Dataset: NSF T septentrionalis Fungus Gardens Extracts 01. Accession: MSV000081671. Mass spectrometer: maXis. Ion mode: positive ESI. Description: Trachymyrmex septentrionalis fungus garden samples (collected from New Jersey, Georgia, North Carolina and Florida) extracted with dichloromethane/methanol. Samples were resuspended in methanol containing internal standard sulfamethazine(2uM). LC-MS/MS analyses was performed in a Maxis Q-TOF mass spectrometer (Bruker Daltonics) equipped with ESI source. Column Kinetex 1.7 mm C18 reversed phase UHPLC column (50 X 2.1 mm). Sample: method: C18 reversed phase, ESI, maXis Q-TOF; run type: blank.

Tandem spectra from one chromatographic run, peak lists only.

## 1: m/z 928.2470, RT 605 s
mz,intensity
223.0632,37
224.0617,9
225.0444,22
280.2664,10
281.0483,14
285.0071,11
297.0834,10
299.0596,55
300.0657,18
341.0179,9
355.0695,100
356.0687,42
357.0678,14
359.0281,27
360.0319,11
371.1012,22
372.0974,11
373.0826,9
429.0887,47
430.0896,20
431.0796,11
923.7142,10

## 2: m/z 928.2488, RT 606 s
mz,intensity
223.0641,43
225.0459,19
281.0516,25
285.0063,12
297.0853,17
299.0628,49
341.0183,19
355.0674,100
356.0708,45
357.0674,12
359.0292,49
360.0339,12
372.1031,16
373.0781,14
415.0345,13
429.0872,61
430.0923,35
431.0863,19
447.1162,16
923.7151,13
924.7187,19
925.7110,12

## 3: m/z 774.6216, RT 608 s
mz,intensity
182.1964,4
184.0686,6
283.2605,5
285.0078,7
299.0651,5
300.0802,4
341.0236,4
343.0208,5
355.0670,19
356.0674,8
356.1371,4
359.0350,8
371.1018,8
424.3680,4
429.0924,8
431.0914,5
603.5312,6
693.9985,5
748.5371,6
770.7437,4
772.6019,28
774.6202,100

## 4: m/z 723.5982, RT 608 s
mz,intensity
201.0324,7
224.0956,7
236.1478,6
270.2479,7
308.1050,6
442.3532,17
453.4313,7
460.3672,42
461.3727,16
462.3723,8
474.3701,11
480.3812,6
486.3651,6
498.3803,12
499.3841,9
577.5137,6
579.5222,33
627.5189,7
720.5708,8
720.6397,7
721.6516,8
723.5951,100

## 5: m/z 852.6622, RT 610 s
mz,intensity
187.1454,3
283.2667,6
284.2608,3
309.2798,6
310.2810,4
387.1441,2
418.9986,2
475.3919,2
492.3682,2
523.4316,2
575.4978,5
577.5140,2
599.5306,2
648.1951,2
790.6998,2
808.0057,15
809.0113,2
810.0087,2
834.6221,2
849.7507,6
850.7551,9
852.6597,100

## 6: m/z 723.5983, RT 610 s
mz,intensity
179.1891,10
219.2094,6
236.1484,7
283.2812,7
379.2971,6
410.2713,7
419.2810,7
439.2196,6
442.3581,9
460.3623,40
461.3634,20
474.3764,10
480.3538,6
484.3704,6
498.3863,12
499.3864,9
578.5216,11
579.5280,13
719.7530,6
720.6449,7
720.7346,7
723.5912,100

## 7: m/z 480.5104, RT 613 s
mz,intensity
214.2605,10
256.2617,3
394.9334,3
396.4183,64
397.4251,16
397.7407,4
398.4247,7
478.3318,9
478.4171,7
478.5009,24
480.5122,100

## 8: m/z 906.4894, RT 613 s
mz,intensity
190.0855,9
280.2721,9
305.9795,100
306.9777,14
325.2556,10
333.2456,10
369.9991,9
375.1695,8
437.2104,10
523.1044,8
578.5380,9
598.4776,8
613.4743,14
626.2895,14
820.5364,13
863.6530,9
893.5440,9
903.6194,14
903.6877,8
904.6419,11
904.6911,12
906.4880,43

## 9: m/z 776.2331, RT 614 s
mz,intensity
223.0582,12
225.0406,6
281.0500,9
283.2637,100
284.2672,20
299.0598,23
300.0686,6
311.2907,7
341.1152,5
343.0189,7
355.0689,27
356.0698,6
357.0693,5
359.0288,13
361.0247,8
371.0977,6
415.0388,9
429.0868,17
694.0012,7
772.6054,10
773.6155,19
774.6238,92

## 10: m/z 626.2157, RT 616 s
mz,intensity
223.0631,44
225.0419,35
227.0183,8
266.9987,19
281.0521,17
285.0106,37
286.0131,12
287.0071,10
299.0623,88
300.0605,19
301.0598,7
303.0208,10
341.0157,19
355.0703,100
356.0696,30
357.0663,15
359.0291,39
360.0284,12
361.0274,9
362.3439,12
373.0876,8
429.0851,9

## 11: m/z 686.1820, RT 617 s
mz,intensity
223.0640,47
224.0648,9
225.0434,36
266.9998,8
267.9970,7
281.0509,27
282.0543,13
283.0282,7
285.0082,22
299.0605,92
301.0649,9
303.0200,8
341.0175,11
355.0698,100
356.0657,22
357.0719,20
359.0278,20
360.0310,8
361.0191,7
373.0805,7
429.0894,17
575.5005,18

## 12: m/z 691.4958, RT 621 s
mz,intensity
239.2376,9
263.2359,9
264.2389,5
313.2779,4
327.0771,12
328.0812,7
337.2779,4
384.3253,10
385.3294,4
392.3884,6
393.2455,4
439.1993,7
453.2190,7
565.3398,17
566.3422,6
575.5037,100
576.5083,38
577.5179,9
579.3578,6
597.4883,5
688.6776,4
689.5605,6

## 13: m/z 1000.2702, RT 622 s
mz,intensity
223.0623,33
224.0658,8
225.0408,9
281.0524,17
283.0483,8
285.0144,10
297.0811,22
299.0617,29
300.0629,15
301.0600,15
355.0706,100
356.0697,37
357.0673,10
359.0286,36
371.1026,26
373.0819,12
415.0348,7
429.0894,35
430.0995,18
431.0842,7
445.1290,7
447.1064,8

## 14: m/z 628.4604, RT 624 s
mz,intensity
190.1679,4
222.1502,4
223.0619,4
236.1995,3
252.2406,4
263.2343,7
280.2679,5
284.2126,4
285.0126,5
287.0030,4
299.0612,10
344.2728,4
355.0665,7
359.0903,4
362.3402,100
363.3443,17
364.3564,8
386.3347,4
388.4002,5
544.5172,4
556.5488,4
625.5421,4

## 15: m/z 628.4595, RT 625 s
mz,intensity
210.1796,5
223.0650,6
224.2307,4
225.0419,4
231.0958,4
235.1806,4
265.1034,5
280.2650,8
286.0195,4
292.2589,4
299.0706,7
300.0639,4
332.3127,5
340.3179,4
355.0758,12
356.0750,7
362.3396,100
363.3431,18
371.0974,7
396.3233,6
626.6102,4
626.6348,4

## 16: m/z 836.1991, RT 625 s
mz,intensity
223.0644,15
227.0312,28
299.0610,67
300.0660,15
341.0128,18
355.0710,88
356.0699,29
359.0292,37
400.9826,45
415.0340,26
416.0374,16
418.9908,45
419.9891,17
475.0014,46
475.9944,33
489.0547,43
550.0161,17
563.0812,27
564.0732,26
576.5109,16
833.6458,100
834.6476,74

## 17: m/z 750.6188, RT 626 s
mz,intensity
377.3213,26
378.3241,6
406.2906,6
439.2014,7
470.3736,6
481.3731,6
485.3580,5
486.3769,17
498.3793,6
499.3733,6
565.3455,44
566.3424,9
575.4988,6
579.3635,9
580.3504,6
691.4890,42
692.4786,22
693.4984,8
746.5914,9
747.5983,15
748.6087,74
750.6210,100

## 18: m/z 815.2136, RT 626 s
mz,intensity
221.0855,10
225.0411,11
239.0934,37
266.9995,9
281.0499,17
285.0091,29
286.0081,9
299.0613,79
300.0619,13
301.0562,6
341.0207,7
344.9749,12
355.0687,100
356.0729,24
357.0691,16
359.0266,31
360.0272,7
373.0854,11
415.0371,18
416.0368,9
417.0343,7
429.0903,8

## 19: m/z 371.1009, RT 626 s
mz,intensity
201.9511,11
243.0077,7
246.1836,8
250.9633,19
266.9982,46
268.0035,6
268.9795,43
270.9613,7
271.9579,11
281.0536,24
285.0085,100
286.0048,14
287.0032,16
288.9604,10
299.0642,86
302.0562,7
303.0150,26
316.0772,8
340.0471,12
368.3891,7
368.4259,7
369.3196,8

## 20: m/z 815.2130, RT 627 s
mz,intensity
221.0854,13
225.0417,18
239.0947,34
240.0947,8
281.0489,20
285.0082,23
287.0039,7
299.0609,65
300.0634,16
301.0607,12
326.9669,8
341.0170,10
355.0695,100
356.0697,24
357.0670,18
359.0285,32
360.0303,10
373.0810,11
415.0369,24
416.0381,7
417.0331,7
418.9949,15

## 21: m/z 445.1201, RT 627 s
mz,intensity
211.0181,8
225.0420,71
227.0345,36
239.1005,8
267.0059,13
268.9795,8
283.0200,7
285.0099,11
309.0342,11
324.9901,8
341.0222,21
342.0251,23
343.0057,22
343.9990,22
344.9994,8
359.0274,100
360.0282,23
361.0249,16
400.2392,8
426.4207,8
443.2205,9
443.4104,8

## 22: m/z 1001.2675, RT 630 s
mz,intensity
223.0641,40
224.0637,11
225.0451,13
281.0514,11
285.0118,5
297.0827,9
299.0615,52
300.0602,12
301.0562,7
341.0185,7
355.0702,100
356.0706,41
357.0690,22
359.0278,23
360.0291,6
371.0989,21
372.1002,11
373.0867,11
429.0891,60
430.0901,21
431.0855,19
445.1193,9

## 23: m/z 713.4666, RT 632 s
mz,intensity
236.1519,4
433.3095,7
447.3501,6
454.3488,3
456.3643,4
457.3624,3
461.2025,3
472.3620,11
473.3807,3
474.3755,15
475.3797,4
476.3932,2
537.4674,2
566.3440,3
575.5011,4
576.5026,3
645.5067,4
709.5760,6
710.5905,48
711.5967,38
711.6801,3
713.4671,100

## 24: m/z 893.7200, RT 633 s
mz,intensity
261.2232,8
263.2382,4
293.2094,4
317.2059,4
319.2227,4
337.2728,6
539.2393,18
540.2432,6
575.5039,8
599.5078,7
602.5220,5
604.5391,4
611.4656,6
615.2540,12
615.4843,4
615.5116,5
637.4854,4
705.4954,5
858.7175,4
890.6828,7
891.7005,13
893.7206,100

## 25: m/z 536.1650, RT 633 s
mz,intensity
225.0426,17
226.0400,6
239.0944,12
281.0516,47
282.0511,17
282.2785,10
283.0329,9
285.0106,5
299.0602,100
300.0634,31
301.0592,27
326.9651,8
341.0148,7
344.9731,26
345.9749,17
346.9783,6
355.0614,5
359.0266,18
360.0274,4
415.0372,35
416.0338,11
533.4663,7

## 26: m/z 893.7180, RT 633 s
mz,intensity
215.0432,4
251.2383,4
265.2497,3
277.2101,4
337.2761,6
351.2725,4
538.2593,3
539.2449,15
540.2557,6
574.4769,5
575.5020,7
576.5119,9
577.5120,6
599.5046,11
600.4978,6
615.2571,6
615.5052,13
758.6207,5
889.3099,4
890.7004,7
891.7035,9
893.7188,100

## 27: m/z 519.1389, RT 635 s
mz,intensity
221.0838,6
223.0652,3
225.0435,17
227.0293,4
239.0938,6
266.9980,6
281.0495,41
282.0526,16
283.0342,10
285.0265,4
299.0611,100
300.0617,31
301.0613,11
326.9675,13
327.9635,6
341.0170,4
343.0038,6
344.9758,21
345.9752,5
346.9820,4
359.0288,9
362.9868,3

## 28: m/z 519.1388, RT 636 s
mz,intensity
207.0340,4
221.0869,4
225.0430,8
239.0939,7
240.0975,6
265.0215,4
266.0197,4
267.0001,4
281.0487,30
282.0492,5
283.0294,13
285.0312,3
299.0607,100
300.0630,26
301.0560,12
326.9656,14
344.9796,34
345.9793,6
346.9726,9
359.0292,7
399.0108,3
415.0339,4

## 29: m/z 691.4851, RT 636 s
mz,intensity
263.2348,15
283.2602,7
311.2872,8
327.0769,30
377.1832,7
384.3259,15
392.3860,16
424.1402,10
439.2054,31
440.2062,10
453.2151,63
454.2269,19
565.3419,81
566.3495,27
567.3445,18
575.5033,83
576.5048,29
577.5089,10
579.3571,28
580.3707,11
597.4811,13
691.4819,100

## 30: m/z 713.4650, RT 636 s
mz,intensity
215.0488,2
236.1500,4
313.2875,1
362.3404,1
437.2014,2
447.3413,2
453.2198,2
455.3663,2
456.3703,3
457.3785,2
472.3679,6
473.3681,3
474.3748,16
475.3831,5
476.3869,3
566.3616,3
692.4924,2
693.4899,4
710.5923,33
710.7076,1
711.5966,25
713.4664,100

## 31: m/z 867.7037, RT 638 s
mz,intensity
277.2123,2
279.2212,4
317.2087,4
533.2563,34
534.2737,9
578.5148,3
586.1990,3
590.4794,3
592.2667,42
593.2750,100
594.2799,21
611.4618,3
613.4928,4
623.5026,4
747.4924,4
806.5622,11
807.5848,6
863.6631,2
864.7065,4
865.6403,5
865.6982,4
867.7044,82

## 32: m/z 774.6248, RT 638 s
mz,intensity
194.9998,3
206.1267,3
269.1201,3
278.1438,3
285.0117,3
298.2795,3
299.0568,13
339.2839,3
341.0142,6
355.0749,15
356.0714,3
359.0269,13
371.0984,6
429.0878,6
522.4326,3
704.5632,3
713.4698,5
739.4153,4
771.5700,4
772.6068,16
772.7385,3
774.6199,100

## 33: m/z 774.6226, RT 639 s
mz,intensity
177.1686,4
184.0766,7
223.0632,4
233.2355,5
268.0014,5
277.1925,5
285.0074,9
299.0663,6
355.0718,22
359.0295,14
425.8185,4
429.0930,9
510.2299,6
605.3610,5
650.4364,4
693.9841,8
713.4637,7
714.4615,11
739.4404,9
740.4199,4
772.6016,20
774.6248,100

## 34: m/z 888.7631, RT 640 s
mz,intensity
239.2393,26
261.2231,64
277.2125,21
313.2735,36
317.2414,27
541.4585,22
573.4869,100
574.4886,27
575.4972,55
576.5074,27
577.5226,31
591.2656,22
592.2726,40
597.4859,60
598.4964,50
609.2693,53
615.5033,51
853.7517,23
884.7261,47
885.7310,41
886.6227,27
886.7226,41

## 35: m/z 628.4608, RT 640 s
mz,intensity
219.2151,3
237.0772,5
239.0976,7
245.2426,3
249.2308,3
250.2138,3
280.2611,6
283.0337,5
286.0119,4
299.0616,6
301.0531,3
310.3120,3
350.3435,4
355.0677,10
356.0638,3
360.3248,3
362.3407,100
363.3423,28
364.3517,9
365.3588,3
371.0667,3
415.0330,4

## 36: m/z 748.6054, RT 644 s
mz,intensity
305.0871,6
375.3011,6
440.2068,6
453.2079,11
484.3626,7
486.3777,13
487.3793,9
498.3784,7
565.3433,25
566.3479,14
575.4961,6
579.3623,30
580.3618,5
603.5306,16
604.5320,11
605.5423,16
658.4934,6
691.4814,100
692.4847,29
745.5172,6
746.5850,24
748.6072,98

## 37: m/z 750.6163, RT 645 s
mz,intensity
279.0860,4
327.0791,7
375.2928,7
376.3119,4
378.3129,4
439.2023,10
440.2051,4
453.2236,14
486.3783,13
565.3453,33
566.3493,15
577.5077,4
579.3519,14
580.3571,6
691.4824,100
692.4874,26
693.4880,10
713.4708,5
734.5905,4
747.5917,13
748.6096,85
750.6221,98

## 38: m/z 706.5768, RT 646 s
mz,intensity
251.1761,14
308.2899,7
327.0768,9
357.0698,6
375.3025,55
376.3092,12
377.3183,7
439.2078,6
446.3421,7
453.2175,26
454.2188,9
472.3594,9
474.3771,19
498.3773,9
565.3411,73
566.3509,22
575.4995,7
579.3613,32
580.3685,9
691.4838,100
692.4926,41
693.4944,7

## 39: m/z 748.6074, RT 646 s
mz,intensity
195.0115,5
254.1951,5
305.0890,8
375.2999,30
440.2041,6
453.2121,18
486.3793,13
487.3757,6
498.3675,8
565.3409,48
566.3511,9
567.3501,6
575.5067,5
579.3625,12
580.3628,6
603.5342,8
604.5340,25
691.4816,100
692.4887,34
746.5956,30
746.7087,6
748.6086,90

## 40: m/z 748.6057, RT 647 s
mz,intensity
236.1504,8
357.0694,6
362.0352,6
362.3368,5
375.3049,13
453.2194,18
486.3738,15
488.3936,6
565.3400,33
566.3622,5
575.5224,6
579.3553,19
603.5462,7
604.5334,25
691.4821,71
692.4835,21
709.3849,22
710.3759,8
711.3713,8
746.5901,23
746.7072,6
748.6094,100

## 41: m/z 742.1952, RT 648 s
mz,intensity
236.1467,10
239.0934,10
265.2498,7
281.0502,6
299.0603,20
300.0600,6
355.0667,5
359.0271,14
361.0271,7
415.0329,10
474.3776,20
475.3812,17
476.3875,17
500.3908,10
501.3981,11
578.5228,5
599.4985,8
603.5372,22
657.5037,5
738.6144,100
739.6236,70
740.6257,16

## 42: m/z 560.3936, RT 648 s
mz,intensity
167.9947,54
169.9893,100
175.1133,27
177.1256,47
208.1181,29
290.0596,36
302.2880,28
351.1141,41
357.0721,23
447.4879,23
457.4484,41
501.9695,17
502.4879,25
517.4259,23
526.4863,37
548.6401,23
557.4595,71
557.5372,25
558.5181,60

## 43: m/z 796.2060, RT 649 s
mz,intensity
223.0649,18
225.0444,16
237.0791,71
238.0808,34
239.0756,51
281.0502,16
285.0096,22
287.0073,16
299.0606,54
300.0589,30
301.0580,32
355.0697,75
356.0701,58
357.0679,100
358.0651,46
359.0253,36
359.0667,22
360.0280,31
361.0244,59
362.0231,19
431.0883,24
796.2046,69

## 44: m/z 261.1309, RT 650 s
mz,intensity
184.0975,11
188.1279,6
200.1213,5
202.0788,11
217.0315,9
219.1475,6
251.9115,7
259.1288,6
261.1283,100

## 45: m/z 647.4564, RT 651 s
mz,intensity
235.0654,6
281.2724,5
283.2661,23
311.2903,9
333.2932,6
347.1704,17
348.1841,7
362.3396,70
362.4215,6
363.3444,23
364.3568,15
365.3623,7
384.3228,5
386.3418,5
403.2383,7
406.3045,6
441.2909,12
442.2886,10
591.3971,8
644.5874,5
645.4610,5
647.4535,100

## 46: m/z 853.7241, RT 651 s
mz,intensity
223.0611,25
268.0033,27
299.0570,71
313.2686,34
341.0190,22
355.0712,95
356.0706,42
357.0652,66
359.0250,46
361.0231,25
373.0847,24
374.0813,23
397.3417,25
597.4841,93
598.4986,26
599.4865,45
796.2014,21
808.0046,76
808.9882,25
849.7604,30
850.7510,26
853.7299,100

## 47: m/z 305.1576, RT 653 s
mz,intensity
193.1296,17
198.0917,18
205.1776,10
235.2118,6
246.1221,16
262.1517,12
305.1560,100

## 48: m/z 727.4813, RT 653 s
mz,intensity
167.9915,2
203.1768,2
225.0386,2
303.2350,2
308.2933,2
310.3023,2
319.2505,2
461.3656,3
462.3689,2
567.4378,2
581.3614,3
581.4122,2
626.5210,2
662.6040,2
706.4958,3
707.5071,4
723.5978,8
724.6041,7
724.6599,3
725.4725,8
725.5908,3
727.4810,100

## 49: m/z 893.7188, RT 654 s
mz,intensity
261.2194,3
278.2159,3
317.2108,3
319.2284,3
539.2394,40
540.2461,18
541.2429,5
574.4883,4
576.5145,2
577.5185,4
578.5173,3
583.2256,4
598.4872,3
599.5085,3
614.2455,4
615.2555,32
615.4941,4
616.2582,10
637.4806,5
890.6760,4
891.6994,8
893.7181,100

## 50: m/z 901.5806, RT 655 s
mz,intensity
173.1307,5
297.2713,6
531.2360,6
532.2365,11
563.2607,13
564.2751,10
591.2590,100
592.2612,32
593.2719,8
615.5031,5
617.5089,8
622.2735,23
623.2814,64
624.2910,36
625.2905,11
695.5294,7
799.6641,7
823.6412,6
869.5553,13
897.7501,6
898.7425,8
901.5804,27

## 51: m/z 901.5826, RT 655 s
mz,intensity
341.1903,5
495.3990,5
515.2347,4
560.2350,5
563.2670,12
564.2614,5
575.5108,5
577.5239,5
591.2563,100
592.2609,40
593.2755,4
601.5077,9
622.2746,11
623.2852,75
624.2899,21
626.3004,5
869.5587,19
870.5464,11
897.7288,6
898.7297,7
899.7137,6
901.5781,49

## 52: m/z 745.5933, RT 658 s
mz,intensity
187.1145,3
295.1126,3
305.1013,3
310.3159,3
356.2201,3
405.2831,3
463.3592,3
480.2850,3
527.3834,3
578.3903,3
600.5127,3
603.5351,14
604.5342,12
605.5287,4
649.4297,3
657.5032,6
670.5296,3
686.5254,6
691.4610,3
742.6473,4
743.6311,6
745.5923,100

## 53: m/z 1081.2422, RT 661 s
mz,intensity
199.9513,9
223.1033,15
228.0536,10
299.0606,11
355.0697,21
355.0833,24
356.0887,15
357.0668,21
359.0247,23
359.0675,17
360.0348,12
373.0944,19
376.0923,9
415.0301,9
429.0803,10
430.0816,10
433.0897,10
449.1158,14
960.1253,12
1078.1600,10
1079.2395,62
1081.2390,100

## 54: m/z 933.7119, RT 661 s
mz,intensity
232.1873,14
346.0131,14
594.1546,19
595.1655,17
602.5226,14
604.5503,15
653.1808,23
653.4874,18
654.1809,20
655.1725,14
694.5108,15
803.5865,20
804.6188,25
845.6339,16
846.6260,26
915.7001,23
929.2202,35
929.8281,14
930.2247,100
930.6960,16
931.2190,88
933.7065,37

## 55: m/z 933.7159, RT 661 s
mz,intensity
277.2322,21
365.2078,20
431.0875,25
594.1496,35
596.1634,43
599.4999,30
655.1931,24
693.5117,34
804.6103,66
805.6076,22
806.5552,34
818.6079,20
837.5972,26
845.6197,23
929.2275,26
930.2347,67
931.2201,100
931.4746,58
931.6271,22
931.6915,37
931.7368,24
933.7155,88

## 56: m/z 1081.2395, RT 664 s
mz,intensity
225.0585,9
299.0661,11
300.0638,7
301.0580,13
355.0702,49
356.0750,25
357.0660,34
358.0657,26
359.0677,6
361.0255,15
372.1025,18
373.0926,10
429.0901,28
431.0826,28
432.0795,14
432.1147,7
433.0904,10
445.1209,10
503.0932,6
505.1006,7
1079.2463,98
1081.2417,100

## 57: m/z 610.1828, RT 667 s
mz,intensity
221.0849,24
239.0947,35
240.0978,10
267.0006,20
268.9848,12
281.0482,21
285.0123,69
299.0617,47
300.0616,10
301.0619,12
303.0216,8
332.2901,11
355.0692,100
356.0709,38
357.0757,18
358.0664,13
400.9828,19
401.9868,12
416.0432,9
418.9959,23
419.9993,12
607.5356,7

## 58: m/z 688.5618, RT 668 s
mz,intensity
225.1461,6
239.2331,7
259.2445,46
260.2499,6
282.1988,5
285.1389,7
323.2793,7
384.3304,100
385.3306,12
388.3651,5
415.2118,7
453.2099,8
453.3611,6
503.3384,5
575.5014,27
576.5096,5
630.4968,5
685.4152,9
685.4439,15
685.5592,7
686.3612,7
688.5604,5

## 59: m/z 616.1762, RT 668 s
mz,intensity
239.0941,30
240.0933,30
241.0937,34
268.9964,20
285.0092,30
286.0091,29
287.0069,46
288.0059,23
299.0604,24
300.0610,32
301.0590,48
302.0592,28
355.0701,20
356.0710,55
357.0672,100
358.0670,78
359.0659,38
360.0656,16
402.9825,19
403.9807,18
421.9926,26
614.5467,16

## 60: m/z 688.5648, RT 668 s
mz,intensity
178.0591,5
259.2411,23
281.2837,5
310.1625,4
310.3145,6
343.1701,7
361.0237,5
384.3241,100
385.3261,27
386.3269,7
415.0435,6
453.2203,5
545.3696,4
546.3731,7
553.9923,6
575.4996,25
576.5020,7
685.4332,7
685.5312,7
686.4276,7
686.5391,5
687.0092,5

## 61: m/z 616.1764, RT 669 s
mz,intensity
221.0825,16
239.0941,37
240.0960,37
241.0928,29
268.9970,22
285.0104,37
286.0097,32
287.0071,55
288.0064,31
299.0619,27
300.0611,26
301.0583,44
302.0605,31
355.0716,26
356.0693,56
357.0670,100
358.0686,81
359.0663,50
402.9812,17
403.9815,25
420.9894,17
421.9928,27

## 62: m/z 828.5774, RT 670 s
mz,intensity
261.1787,13
281.1381,12
283.0806,10
368.2509,10
389.2065,11
450.1828,11
454.2300,10
544.3489,10
579.3585,26
649.5087,12
655.1068,10
671.5037,12
705.5054,100
706.4980,54
711.5256,14
759.5960,11
769.5484,11
807.3810,10
825.1531,12
825.7001,10
826.1578,11
826.6568,12

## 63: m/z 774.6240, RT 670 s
mz,intensity
200.1227,3
201.1411,4
223.0650,7
297.2792,9
309.3003,3
343.1710,3
355.0663,6
356.0847,4
448.4185,4
458.3560,3
508.3336,4
569.0452,3
601.4612,3
621.4066,3
693.9983,3
718.5121,3
740.4406,6
771.5229,6
771.6050,5
772.5978,13
772.7964,3
774.6215,100
